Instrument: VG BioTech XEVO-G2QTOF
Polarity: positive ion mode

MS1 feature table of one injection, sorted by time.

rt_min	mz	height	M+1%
2.85	180.040	1.8e2	-
2.85	396.128	1.3e2	-
2.86	142.121	2.2e2	-
2.86	308.095	2.0e2	-
2.86	327.099	1.8e2	-
2.86	135.080	1.3e2	-
2.86	408.009	1.3e2	-
2.86	709.190	2.1e2	-
2.86	171.996	1.8e2	-
2.87	202.953	2.0e2	-
2.87	169.087	1.7e2	-
2.87	344.119	1.3e2	-
2.88	130.008	3.6e2	-
2.88	128.950	3.1e2	-
2.88	169.975	2.6e2	-
2.89	186.955	2.5e2	-
2.89	190.085	1.5e2	-
2.89	190.956	1.5e2	-
2.89	149.931	1.4e2	-
2.89	242.130	1.3e2	-
2.90	627.137	1.3e2	-
2.91	146.060	2.7e2	-
2.91	707.185	1.7e2	-
2.92	447.115	3.2e2	-
2.92	515.117	2.8e2	-
2.93	110.022	2.2e2	-
2.93	689.165	1.8e2	-
2.93	382.060	1.7e2	-
2.93	762.113	1.6e2	-
2.94	356.229	2.1e2	-
2.94	515.124	3.5e2	-
2.97	308.091	1.8e2	-
2.98	157.997	3.8e2	-
2.98	199.988	1.3e2	-
2.98	165.090	1.9e2	-
2.99	186.956	2.5e2	-
2.99	202.949	2.1e2	-
2.99	102.014	2.0e2	-
2.99	180.102	1.9e2	-
2.99	169.968	1.5e2	-
3.00	111.019	3.8e2	-
3.00	182.985	2.3e2	-
3.00	130.159	3.7e2	-
3.00	493.215	2.1e2	-
3.00	141.960	2.0e2	-
3.00	171.996	1.4e2	-
3.01	154.988	1.8e2	-
3.01	156.964	1.3e2	-
3.01	130.051	2.7e2	-
3.01	142.122	1.7e2	-
3.01	172.074	1.4e2	-
3.01	143.036	1.2e2	-
3.02	325.070	3.6e2	-
3.02	393.065	2.3e2	-
3.02	691.197	1.9e2	-
3.02	112.019	1.4e2	-
3.03	127.075	1.9e2	-
3.03	261.130	1.9e2	-
3.03	147.930	1.6e2	-
3.04	149.076	1.9e2	-
3.04	400.162	1.6e2	-
3.05	325.045	1.9e2	-
3.05	325.550	1.5e2	-
3.07	612.162	3.9e2	-
3.07	166.056	2.0e2	-
3.08	181.085	2.6e2	-
3.08	811.137	1.8e2	-
3.08	165.043	1.7e2	-
3.12	308.096	2.1e2	-
3.12	344.127	3.1e2	-
3.12	110.018	2.3e2	-
3.12	356.106	2.2e2	-
3.12	171.993	1.8e2	-
3.13	181.051	2.5e2	-
3.13	398.203	1.7e2	-
3.13	380.021	1.7e2	-
3.14	353.084	3.2e2	-
3.14	131.071	2.3e2	-
3.14	325.041	2.2e2	-
3.15	595.181	3.1e2	-
3.15	354.096	2.6e2	-
3.15	795.160	2.5e2	-
3.15	356.099	1.9e2	-
3.15	353.091	1.9e2	-
3.15	393.053	1.9e2	-
3.15	143.042	1.5e2	-
3.16	795.176	3.6e2	66
3.16	760.220	3.1e2	-
3.16	186.960	1.6e2	-
3.16	225.109	1.4e2	-
3.17	326.220	1.6e2	-
3.17	163.061	1.5e2	-
3.17	776.692	1.5e2	-
3.18	517.131	2.2e2	-
3.18	325.069	2.1e2	-
3.18	143.038	1.6e2	-
3.18	148.063	1.3e2	-
3.19	127.078	1.7e2	-
3.20	288.016	1.6e2	-
3.21	517.139	1.4e2	-
3.22	414.176	1.9e2	-
3.22	113.961	1.6e2	-
3.22	149.928	1.3e2	-
3.22	145.029	3.0e2	-
3.22	325.077	1.6e2	-
3.25	110.018	3.2e2	-
3.25	517.132	2.1e2	-
3.25	709.208	1.4e2	-
3.26	112.017	1.7e2	-
3.26	169.086	1.6e2	-
3.26	442.124	2.0e2	-
3.27	446.201	1.4e2	-
3.28	325.135	3.7e2	-
3.28	409.187	1.5e2	-
3.28	167.106	1.3e2	-
3.28	127.074	3.0e2	-
3.28	207.100	1.6e2	-
3.28	147.076	1.4e2	-
3.28	127.040	1.3e2	-
3.29	308.086	2.2e2	-
3.29	182.985	1.9e2	-
3.29	199.989	1.7e2	-
3.29	145.049	1.3e2	-
3.29	388.247	1.3e2	-
3.30	111.019	4.0e2	-
3.30	169.976	3.8e2	-
3.30	130.004	2.6e2	-
3.30	165.055	2.4e2	-
3.30	130.960	1.9e2	-
3.30	149.930	1.9e2	-
3.30	206.083	1.4e2	-
3.30	409.181	2.6e2	-
3.30	371.229	2.0e2	-
3.30	184.984	1.7e2	-
3.30	171.099	1.6e2	-
3.30	147.044	3.5e2	-
3.31	110.021	3.0e2	-
3.31	293.115	1.8e2	-
3.31	374.147	1.6e2	-
3.31	147.929	1.4e2	-
3.31	395.074	4.0e2	-
3.31	186.956	3.1e2	-
3.31	142.120	2.2e2	-
3.31	140.072	1.4e2	-
3.31	355.108	1.7e2	-
3.31	308.096	1.3e2	-
3.32	757.228	1.9e2	-
3.32	391.091	3.0e2	-
3.32	207.103	1.7e2	-
3.32	113.964	1.4e2	-
3.32	146.061	1.3e2	-
3.33	207.066	3.8e2	-
3.33	154.987	1.7e2	-
3.33	153.127	1.5e2	-
3.33	395.067	2.4e2	-
3.34	327.109	2.5e2	-
3.34	112.018	1.3e2	-
3.34	173.019	3.2e2	-
3.34	393.074	2.7e2	-
3.34	485.016	2.0e2	-
3.34	429.030	1.7e2	-
3.34	130.046	1.7e2	-
3.34	485.028	1.3e2	-
3.35	175.060	2.3e2	-
3.35	392.088	1.6e2	-
3.35	431.026	1.3e2	-
3.35	225.080	1.3e2	-
3.35	111.044	3.2e2	-
3.35	207.057	1.3e2	-
3.36	130.969	3.0e2	-
3.36	355.096	1.7e2	-
3.36	485.008	1.4e2	-
3.36	179.102	1.3e2	-
3.37	129.054	2.1e2	-
3.37	389.165	1.6e2	-
3.37	175.147	3.5e2	-
3.37	157.050	3.1e2	-
3.37	199.989	2.3e2	-
3.37	171.139	2.0e2	-
3.37	188.956	1.7e2	-
3.37	141.960	1.6e2	-
3.37	179.108	1.4e2	-
3.38	181.050	2.1e2	-
3.38	110.020	2.8e2	-
3.38	167.108	2.6e2	-
3.38	197.119	2.6e2	-
3.38	154.991	1.5e2	-
3.38	153.127	1.5e2	-
3.38	191.138	3.1e2	-
3.38	133.102	1.5e2	-
3.38	709.196	1.4e2	-
3.38	153.087	1.4e2	-
3.39	130.008	3.4e2	-
3.39	173.135	2.3e2	-
3.39	307.090	2.0e2	-
3.39	624.283	1.5e2	-
3.39	377.143	1.3e2	-
3.39	227.162	2.9e2	-
3.39	151.109	2.4e2	-
3.39	171.101	2.3e2	-
